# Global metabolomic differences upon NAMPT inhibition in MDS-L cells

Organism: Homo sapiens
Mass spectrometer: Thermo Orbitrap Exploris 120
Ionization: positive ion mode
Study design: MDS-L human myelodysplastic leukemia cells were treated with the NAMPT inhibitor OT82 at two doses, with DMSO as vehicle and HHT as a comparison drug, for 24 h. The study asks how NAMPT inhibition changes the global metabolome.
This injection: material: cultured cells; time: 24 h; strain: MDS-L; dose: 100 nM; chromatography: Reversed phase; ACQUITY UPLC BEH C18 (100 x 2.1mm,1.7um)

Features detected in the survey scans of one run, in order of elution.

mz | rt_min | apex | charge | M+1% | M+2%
433.178 | 2.31 | 1.0e5 | - | - | -
450.204 | 2.31 | 1.0e5 | - | - | -
263.128 | 2.31 | 5.1e4 | - | - | -
423.157 | 2.31 | 4.3e4 | - | - | -
421.198 | 2.31 | 4.0e4 | - | - | -
452.202 | 2.31 | 3.5e4 | - | - | -
129.091 | 2.31 | 3.1e4 | - | - | -
83.061 | 2.32 | 3.0e5 | - | - | -
342.337 | 2.32 | 2.8e5 | 1 | 19 | -
140.082 | 2.32 | 1.8e5 | - | - | -
708.512 | 2.32 | 9.6e4 | - | - | -
111.092 | 2.32 | 9.1e4 | - | - | -
98.072 | 2.32 | 8.8e4 | - | - | -
319.224 | 2.32 | 6.3e4 | 1 | 20 | -
514.395 | 2.32 | 4.8e4 | - | - | -
176.106 | 2.32 | 3.7e4 | - | - | -
519.351 | 2.32 | 3.6e4 | - | - | -
108.068 | 2.32 | 3.5e4 | - | - | -
178.068 | 2.32 | 3.5e4 | - | - | -
135.079 | 2.32 | 3.0e4 | - | - | -
414.228 | 2.32 | 3.2e5 | 1 | 25 | -
342.300 | 2.32 | 7.0e4 | - | - | -
470.369 | 2.32 | 7.0e4 | 1 | 28 | -
440.243 | 2.32 | 4.5e4 | - | - | -
470.290 | 2.32 | 2.7e4 | - | - | -
419.183 | 2.33 | 3.4e5 | 1 | 26 | -
397.201 | 2.33 | 9.7e4 | 1 | 25 | -
475.324 | 2.33 | 3.5e4 | - | - | -
431.298 | 2.33 | 6.1e4 | - | - | -
426.343 | 2.33 | 5.7e4 | - | - | -
90.009 | 2.33 | 4.0e4 | - | - | -
209.154 | 2.34 | 1.3e5 | 1 | 16 | -
387.272 | 2.34 | 1.3e5 | 1 | 20 | -
110.071 | 2.34 | 5.6e4 | - | - | -
343.246 | 2.34 | 1.4e5 | 1 | 17 | -
414.241 | 2.34 | 7.0e4 | - | - | -
391.165 | 2.34 | 6.6e4 | - | - | -
709.516 | 2.34 | 5.5e4 | - | - | -
338.290 | 2.34 | 4.9e4 | - | - | -
382.316 | 2.34 | 4.6e4 | - | - | -
366.322 | 2.34 | 4.3e4 | - | - | -
243.135 | 2.34 | 3.3e4 | - | - | -
368.352 | 2.34 | 3.0e5 | - | - | -
358.296 | 2.34 | 2.3e5 | - | - | -
299.219 | 2.34 | 1.8e5 | 1 | 13 | -
312.230 | 2.34 | 1.4e5 | - | - | -
322.295 | 2.34 | 1.0e5 | - | - | -
277.237 | 2.34 | 4.6e4 | - | - | -
294.264 | 2.34 | 4.5e4 | - | - | -
321.264 | 2.34 | 3.0e4 | - | - | -
267.172 | 2.35 | 2.5e5 | 1 | 13 | -
384.230 | 2.35 | 1.5e5 | 1 | 21 | -
309.326 | 2.35 | 1.2e5 | 1 | 20 | -
289.154 | 2.35 | 1.0e5 | - | - | -
217.105 | 2.35 | 7.6e4 | - | - | -
361.154 | 2.35 | 7.4e4 | - | - | -
322.238 | 2.35 | 4.4e4 | - | - | -
241.177 | 2.35 | 9.3e4 | - | - | -
235.169 | 2.35 | 6.3e4 | - | - | -
219.196 | 2.35 | 4.6e4 | - | - | -
99.014 | 2.36 | 5.9e4 | - | - | -
101.071 | 2.36 | 1.5e5 | - | - | -
393.309 | 2.36 | 5.7e4 | - | - | -
204.138 | 2.36 | 4.6e4 | - | - | -
82.053 | 2.36 | 3.7e4 | - | - | -
200.201 | 2.36 | 3.3e4 | - | - | -
91.055 | 2.37 | 5.9e4 | - | - | -
709.168 | 2.37 | 3.1e4 | - | - | -
87.092 | 2.37 | 4.5e5 | - | - | -
128.118 | 2.37 | 3.9e5 | - | - | -
111.092 | 2.37 | 1.9e5 | - | - | -
330.264 | 2.37 | 1.5e5 | - | - | -
112.087 | 2.37 | 1.5e5 | - | - | -
95.061 | 2.37 | 1.2e5 | - | - | -
162.104 | 2.37 | 7.8e4 | - | - | -
159.969 | 2.37 | 6.7e4 | - | - | -
155.129 | 2.37 | 6.4e4 | - | - | -
169.145 | 2.37 | 4.5e4 | - | - | -
243.942 | 2.37 | 4.4e4 | - | - | -
334.339 | 2.37 | 3.5e4 | - | - | -
102.092 | 2.37 | 3.2e4 | - | - | -
256.962 | 2.37 | 2.7e4 | - | - | -
91.054 | 2.38 | 4.2e5 | 1 | 9 | -
440.421 | 2.38 | 2.8e5 | 1 | 25 | -
198.185 | 2.38 | 1.0e5 | - | - | -
388.211 | 2.38 | 7.8e4 | - | - | -
508.857 | 2.38 | 5.8e4 | - | - | -
90.008 | 2.38 | 3.4e4 | - | - | -
754.718 | 2.38 | 3.3e4 | - | - | -
351.193 | 2.38 | 3.3e4 | - | - | -
772.525 | 2.38 | 2.9e4 | - | - | -
171.100 | 2.38 | 2.8e4 | - | - | -
133.905 | 2.38 | 2.7e4 | - | - | -
431.393 | 2.38 | 1.5e5 | - | - | -
428.373 | 2.38 | 9.5e4 | - | - | -
371.327 | 2.38 | 4.7e4 | - | - | -
268.300 | 2.38 | 4.6e4 | - | - | -
445.256 | 2.38 | 5.8e4 | - | - | -
111.522 | 2.38 | 4.5e4 | - | - | -
851.558 | 2.38 | 2.9e4 | - | - | -
108.068 | 2.39 | 8.7e4 | - | - | -
707.169 | 2.39 | 7.9e4 | 1 | 73 | -
383.205 | 2.39 | 7.7e4 | - | - | -
174.090 | 2.39 | 6.6e4 | - | - | -
161.082 | 2.39 | 6.4e4 | - | - | -
149.082 | 2.39 | 5.1e4 | - | - | -
361.222 | 2.39 | 4.5e4 | - | - | -
167.093 | 2.39 | 4.4e4 | - | - | -
202.109 | 2.39 | 3.7e4 | - | - | -
66.034 | 2.39 | 3.6e4 | - | - | -
177.113 | 2.39 | 3.1e4 | - | - | -
430.389 | 2.39 | 4.7e5 | - | - | -
444.309 | 2.39 | 3.9e5 | 1 | 31 | -
101.071 | 2.39 | 1.2e5 | - | - | -
111.092 | 2.39 | 1.2e5 | - | - | -
153.113 | 2.39 | 9.3e4 | - | - | -
459.356 | 2.39 | 7.7e4 | - | - | -
125.071 | 2.39 | 6.5e4 | - | - | -
159.969 | 2.39 | 6.3e4 | - | - | -
72.081 | 2.39 | 5.8e4 | - | - | -
221.154 | 2.39 | 5.4e4 | - | - | -
493.314 | 2.39 | 5.0e4 | - | - | -
306.264 | 2.39 | 4.1e4 | - | - | -
468.102 | 2.39 | 3.9e4 | - | - | -
163.991 | 2.39 | 3.2e4 | - | - | -
616.463 | 2.40 | 5.1e4 | - | - | -
577.393 | 2.40 | 4.1e4 | - | - | -
79.029 | 2.40 | 1.1e5 | - | - | -
405.261 | 2.40 | 8.5e4 | - | - | -
409.383 | 2.40 | 6.2e4 | - | - | -
558.857 | 2.40 | 3.8e4 | - | - | -
242.096 | 2.40 | 3.4e4 | - | - | -
572.437 | 2.41 | 6.8e4 | 1 | 32 | -
384.311 | 2.41 | 6.0e4 | - | - | -
428.337 | 2.41 | 3.9e4 | - | - | -
428.244 | 2.41 | 3.0e4 | - | - | -
356.279 | 2.41 | 2.9e4 | - | - | -
467.102 | 2.41 | 1.3e5 | - | - | -
361.235 | 2.41 | 1.1e5 | - | - | -
69.045 | 2.41 | 1.1e5 | - | - | -
528.411 | 2.41 | 9.6e4 | 1 | 43 | -
405.168 | 2.41 | 9.0e4 | - | - | -
95.060 | 2.41 | 5.9e4 | - | - | -
533.366 | 2.41 | 4.7e4 | - | - | -
349.272 | 2.41 | 2.8e4 | - | - | -
279.159 | 2.42 | 2.0e5 | 1 | 23 | -
149.023 | 2.42 | 9.4e4 | - | - | -
489.340 | 2.42 | 6.2e4 | - | - | -
414.264 | 2.42 | 5.6e4 | - | - | -
111.522 | 2.42 | 3.3e4 | - | - | -
301.141 | 2.42 | 3.3e4 | - | - | -
576.844 | 2.42 | 2.9e4 | - | - | -
113.071 | 2.43 | 3.7e5 | - | - | -
83.060 | 2.43 | 2.3e5 | - | - | -
484.384 | 2.43 | 1.1e5 | 1 | 29 | -
440.358 | 2.43 | 9.8e4 | 1 | 26 | -
709.516 | 2.43 | 3.0e4 | - | - | -
468.390 | 2.43 | 2.8e4 | - | - | -
537.166 | 2.43 | 2.7e4 | - | - | -
504.826 | 2.43 | 3.0e4 | - | - | -
401.287 | 2.43 | 1.9e5 | 1 | 23 | -
291.229 | 2.43 | 4.0e4 | - | - | -
424.363 | 2.43 | 3.8e4 | - | - | -
357.261 | 2.44 | 1.9e5 | 1 | 20 | -
380.337 | 2.44 | 6.0e4 | - | - | -
352.306 | 2.44 | 5.8e4 | - | - | -
396.332 | 2.44 | 4.9e4 | - | - | -
388.851 | 2.44 | 4.0e4 | - | - | -
313.235 | 2.44 | 2.2e5 | 1 | 16 | -
336.311 | 2.44 | 1.3e5 | 1 | 14 | -
258.243 | 2.44 | 5.9e4 | - | - | -
384.266 | 2.44 | 3.6e4 | - | - | -
482.813 | 2.44 | 3.4e4 | - | - | -
308.280 | 2.44 | 3.3e4 | - | - | -
291.253 | 2.44 | 3.2e4 | - | - | -
530.348 | 2.44 | 2.9e4 | - | - | -
349.235 | 2.45 | 9.1e4 | 1 | 23 | -
460.800 | 2.45 | 3.8e4 | 2 | 61 | -
480.826 | 2.45 | 3.1e4 | - | - | -
443.241 | 2.46 | 5.7e4 | 1 | 30 | -
459.236 | 2.46 | 5.1e4 | - | - | -
269.209 | 2.46 | 9.1e4 | 1 | 17 | -
466.317 | 2.46 | 2.9e4 | - | - | -
436.799 | 2.46 | 2.8e4 | - | - | -
592.327 | 2.47 | 1.2e5 | 1 | 35 | -
371.183 | 2.47 | 1.2e5 | 1 | 21 | -
394.259 | 2.47 | 6.3e4 | - | - | -
179.093 | 2.47 | 6.1e4 | - | - | -
110.071 | 2.47 | 4.7e4 | - | - | -
569.251 | 2.47 | 4.5e4 | - | - | -
161.082 | 2.47 | 4.2e4 | - | - | -
155.129 | 2.47 | 4.2e4 | - | - | -
456.839 | 2.47 | 3.8e4 | - | - | -
176.106 | 2.47 | 3.5e4 | - | - | -
438.287 | 2.47 | 2.7e4 | - | - | -
113.071 | 2.47 | 4.6e5 | 1 | 6 | -
83.061 | 2.47 | 3.6e5 | - | - | -
99.055 | 2.47 | 3.3e5 | - | - | -
87.092 | 2.47 | 1.9e5 | - | - | -
128.118 | 2.47 | 1.7e5 | - | - | -
140.082 | 2.47 | 1.3e5 | - | - | -
126.103 | 2.47 | 1.2e5 | - | - | -
153.113 | 2.47 | 7.1e4 | - | - | -
95.061 | 2.47 | 6.3e4 | - | - | -
122.071 | 2.47 | 4.3e4 | - | - | -
136.087 | 2.47 | 3.4e4 | - | - | -
114.103 | 2.47 | 2.9e4 | - | - | -
151.098 | 2.47 | 2.8e4 | - | - | -
98.071 | 2.48 | 4.6e4 | - | - | -
722.511 | 2.48 | 4.3e4 | 1 | 41 | -
107.061 | 2.48 | 4.0e4 | - | - | -
394.329 | 2.48 | 3.6e4 | - | - | -
169.145 | 2.48 | 3.2e4 | - | - | -
163.098 | 2.49 | 9.4e4 | - | - | -
678.479 | 2.49 | 4.9e4 | 1 | 51 | -
683.435 | 2.49 | 3.6e4 | 1 | 37 | -
441.189 | 2.49 | 4.0e4 | - | - | -
369.384 | 2.50 | 2.0e5 | 1 | 27 | -
634.453 | 2.50 | 6.5e4 | 1 | 54 | -
639.409 | 2.50 | 4.0e4 | 1 | 43 | -
462.367 | 2.50 | 3.6e4 | - | - | -
602.351 | 2.50 | 1.1e5 | 1 | 47 | -
579.275 | 2.50 | 6.7e4 | 1 | 31 | -
355.245 | 2.50 | 3.2e4 | - | - | -
590.427 | 2.51 | 7.3e4 | 1 | 32 | -
595.382 | 2.51 | 4.8e4 | 1 | 34 | -
111.092 | 2.51 | 9.2e4 | - | - | -
97.076 | 2.51 | 6.8e4 | - | - | -
113.107 | 2.51 | 6.4e4 | - | - | -
112.087 | 2.51 | 5.8e4 | - | - | -
96.068 | 2.51 | 3.9e4 | - | - | -
138.103 | 2.51 | 3.6e4 | - | - | -
101.108 | 2.51 | 2.7e4 | - | - | -
546.401 | 2.52 | 7.6e4 | 1 | 27 | -
551.356 | 2.52 | 7.2e4 | 1 | 24 | -
454.374 | 2.52 | 3.8e4 | 1 | 31 | -
502.374 | 2.52 | 5.4e4 | 1 | 31 | -
586.453 | 2.52 | 3.2e4 | - | - | -
507.272 | 2.52 | 4.4e5 | 1 | 33 | 6
507.329 | 2.52 | 1.1e5 | 1 | 30 | -
523.246 | 2.52 | 8.3e4 | 1 | 45 | -
542.427 | 2.52 | 4.0e4 | 1 | 32 | -
510.277 | 2.52 | 3.4e4 | - | - | -
502.317 | 2.52 | 3.0e4 | - | - | -
547.382 | 2.52 | 2.8e4 | - | - | -
463.303 | 2.53 | 1.3e5 | 1 | 25 | -
578.348 | 2.53 | 6.4e4 | 1 | 42 | -
458.348 | 2.53 | 4.7e4 | 1 | 32 | -
190.135 | 2.53 | 4.0e4 | - | - | -
486.379 | 2.53 | 3.8e4 | - | - | -
419.277 | 2.53 | 1.0e5 | 1 | 35 | -
442.353 | 2.53 | 4.8e4 | 1 | 33 | -
567.892 | 2.53 | 4.3e4 | - | - | -
503.356 | 2.53 | 4.0e4 | 1 | 38 | -
414.322 | 2.53 | 3.2e4 | - | - | -
363.251 | 2.54 | 4.0e5 | 1 | 23 | -
460.270 | 2.54 | 3.0e5 | - | - | -
375.251 | 2.54 | 7.1e4 | 1 | 25 | -
386.327 | 2.54 | 6.6e4 | 1 | 30 | -
498.400 | 2.54 | 5.2e4 | - | - | -
398.327 | 2.54 | 4.6e4 | - | - | -
906.826 | 2.54 | 4.3e4 | - | - | -
358.295 | 2.54 | 3.5e4 | - | - | -
99.055 | 2.54 | 4.4e5 | - | - | -
123.079 | 2.54 | 1.5e5 | - | - | -
111.092 | 2.54 | 1.4e5 | - | - | -
113.107 | 2.54 | 8.1e4 | - | - | -
153.113 | 2.54 | 7.5e4 | - | - | -
453.168 | 2.54 | 5.5e4 | - | - | -
459.330 | 2.54 | 5.5e4 | 1 | 27 | -
149.082 | 2.54 | 3.5e4 | - | - | -
443.241 | 2.55 | 6.4e4 | 1 | 18 | -
421.794 | 2.55 | 2.9e4 | - | - | -
415.303 | 2.55 | 1.2e5 | 1 | 22 | -
822.483 | 2.55 | 4.0e4 | 1 | 54 | -
410.348 | 2.55 | 3.5e4 | - | - | -
371.277 | 2.56 | 1.5e5 | 1 | 19 | -
463.131 | 2.56 | 3.4e4 | 1 | 44 | -
548.314 | 2.56 | 3.1e4 | 1 | 32 | -
445.120 | 2.56 | 3.0e4 | - | - | -
485.113 | 2.56 | 3.8e5 | 1 | 32 | 21
534.275 | 2.56 | 9.4e4 | 1 | 23 | -
394.353 | 2.56 | 5.4e4 | 1 | 24 | -
511.199 | 2.56 | 5.2e4 | - | - | -
501.087 | 2.56 | 3.9e4 | 1 | 36 | -
366.321 | 2.56 | 3.8e4 | - | - | -
214.216 | 2.56 | 2.7e4 | - | - | -
327.251 | 2.56 | 2.4e5 | 1 | 19 | -
770.851 | 2.56 | 1.1e5 | - | - | -
350.327 | 2.56 | 1.1e5 | 1 | 21 | -
838.839 | 2.56 | 8.9e4 | - | - | -
487.834 | 2.56 | 3.5e4 | 2 | 59 | -
676.865 | 2.56 | 3.0e4 | - | - | -
424.272 | 2.56 | 3.0e4 | 2 | 49 | -
121.966 | 2.57 | 1.1e5 | - | - | -
465.821 | 2.57 | 3.8e4 | - | - | -
624.848 | 2.58 | 7.0e4 | - | - | -
732.548 | 2.58 | 4.9e4 | 1 | 43 | -
283.224 | 2.58 | 6.7e4 | - | - | -
443.807 | 2.58 | 4.3e4 | 2 | 52 | -
176.106 | 2.58 | 2.7e4 | - | - | -
688.521 | 2.59 | 8.3e4 | 1 | 47 | -
737.503 | 2.59 | 3.6e4 | - | - | -
311.219 | 2.59 | 3.5e4 | - | - | -
446.285 | 2.59 | 2.9e4 | - | - | -
113.071 | 2.59 | 4.7e5 | - | - | -
99.055 | 2.59 | 4.2e5 | - | - | -
85.076 | 2.59 | 4.0e5 | - | - | -
83.061 | 2.59 | 3.5e5 | - | - | -
111.092 | 2.59 | 9.0e4 | - | - | -
693.476 | 2.59 | 5.9e4 | 1 | 46 | -
112.087 | 2.59 | 5.1e4 | - | - | -
95.061 | 2.59 | 4.8e4 | - | - | -
524.275 | 2.60 | 3.3e4 | - | - | -
644.495 | 2.60 | 1.7e5 | 1 | 37 | 7
378.322 | 2.60 | 3.7e4 | - | - | -
649.450 | 2.61 | 1.2e5 | 1 | 34 | -
502.293 | 2.61 | 4.7e4 | 1 | 31 | -
439.303 | 2.61 | 3.1e4 | - | - | -
408.230 | 2.61 | 2.7e4 | - | - | -
600.469 | 2.61 | 2.9e5 | 1 | 34 | 7
80.037 | 2.61 | 2.5e5 | - | - | -
383.101 | 2.61 | 2.8e4 | 1 | 30 | -
605.424 | 2.61 | 1.7e5 | 1 | 35 | -
727.275 | 2.62 | 4.0e5 | 1 | 37 | 9
700.314 | 2.62 | 3.6e5 | 1 | 38 | 9
99.055 | 2.62 | 1.9e5 | - | - | -
83.061 | 2.62 | 1.5e5 | - | - | -
795.263 | 2.62 | 1.3e5 | 1 | 40 | -
863.250 | 2.62 | 9.2e4 | 1 | 34 | -
974.959 | 2.62 | 8.7e4 | - | - | -
202.135 | 2.62 | 7.2e4 | 1 | 18 | -
931.238 | 2.62 | 5.2e4 | 1 | 44 | -
680.348 | 2.62 | 4.8e4 | - | - | -
696.342 | 2.62 | 3.5e4 | - | - | -
556.442 | 2.62 | 4.4e5 | 1 | 33 | 7
561.398 | 2.62 | 3.4e5 | 1 | 29 | 6
710.395 | 2.62 | 1.1e5 | 1 | 39 | 13
675.262 | 2.62 | 8.9e4 | 1 | 42 | -
584.474 | 2.62 | 5.5e4 | 1 | 38 | -
407.656 | 2.63 | 2.8e4 | - | - | -
540.447 | 2.63 | 1.2e5 | 1 | 37 | -
496.421 | 2.64 | 2.7e5 | 1 | 25 | -
452.337 | 2.64 | 4.0e4 | - | - | -
312.363 | 2.64 | 3.1e4 | - | - | -
83.061 | 2.65 | 1.7e5 | - | - | -
111.092 | 2.65 | 7.0e4 | - | - | -
856.208 | 2.65 | 4.0e4 | - | - | -
610.317 | 2.65 | 3.4e4 | - | - | -
548.301 | 2.65 | 3.4e5 | 1 | 35 | 7
452.395 | 2.65 | 3.0e5 | 1 | 27 | -
569.230 | 2.65 | 1.5e5 | 1 | 31 | -
574.317 | 2.65 | 4.7e4 | 1 | 48 | -
195.123 | 2.65 | 3.2e4 | - | - | -
531.274 | 2.65 | 2.8e5 | 1 | 30 | 7
363.311 | 2.65 | 1.5e5 | 1 | 17 | -
604.364 | 2.65 | 7.2e4 | 1 | 37 | -
461.273 | 2.66 | 3.4e4 | - | - | -
151.096 | 2.66 | 3.4e4 | - | - | -
558.857 | 2.66 | 3.4e4 | - | - | -
364.342 | 2.67 | 4.7e5 | 1 | 22 | 3
113.071 | 2.67 | 4.7e5 | - | - | -
83.061 | 2.67 | 4.2e5 | - | - | -
99.055 | 2.67 | 3.9e5 | - | - | -
87.092 | 2.67 | 3.4e5 | - | - | -
427.246 | 2.67 | 1.8e5 | 1 | 28 | -
111.092 | 2.67 | 1.4e5 | - | - | -
336.311 | 2.67 | 1.3e5 | - | - | -
450.322 | 2.67 | 1.2e5 | 1 | 29 | -
97.076 | 2.67 | 1.0e5 | - | - | -
113.108 | 2.67 | 9.9e4 | - | - | -
95.061 | 2.67 | 5.2e4 | - | - | -
155.129 | 2.67 | 5.2e4 | - | - | -
857.205 | 2.67 | 3.3e4 | - | - | -
494.842 | 2.67 | 3.0e4 | - | - | -
510.277 | 2.67 | 3.0e4 | - | - | -
855.207 | 2.68 | 4.3e4 | - | - | -
472.828 | 2.68 | 4.0e4 | 2 | 48 | -
169.145 | 2.68 | 3.1e4 | - | - | -
163.098 | 2.68 | 8.2e4 | - | - | -
179.093 | 2.68 | 4.7e4 | - | - | -
453.293 | 2.69 | 3.0e4 | 2 | 52 | -
450.815 | 2.70 | 4.6e4 | - | - | -
299.110 | 2.70 | 3.2e4 | - | - | -
429.261 | 2.70 | 6.5e4 | 1 | 20 | -
428.802 | 2.70 | 3.6e4 | 2 | 55 | -
194.118 | 2.70 | 3.4e4 | - | - | -
452.337 | 2.70 | 2.9e4 | - | - | -
110.522 | 2.71 | 4.8e4 | - | - | -
746.565 | 2.71 | 4.0e4 | 1 | 46 | -
431.280 | 2.71 | 3.9e4 | 2 | 39 | -
319.284 | 2.72 | 4.7e4 | - | - | -
828.810 | 2.72 | 3.4e4 | - | - | -
121.966 | 2.73 | 1.5e5 | - | - | -
118.086 | 2.73 | 8.8e4 | - | - | -
702.537 | 2.73 | 7.4e4 | 1 | 40 | -
751.519 | 2.73 | 3.0e4 | - | - | -
297.240 | 2.73 | 1.8e5 | 1 | 20 | -
110.522 | 2.73 | 4.6e4 | - | - | -
376.319 | 2.74 | 6.4e4 | 1 | 22 | -
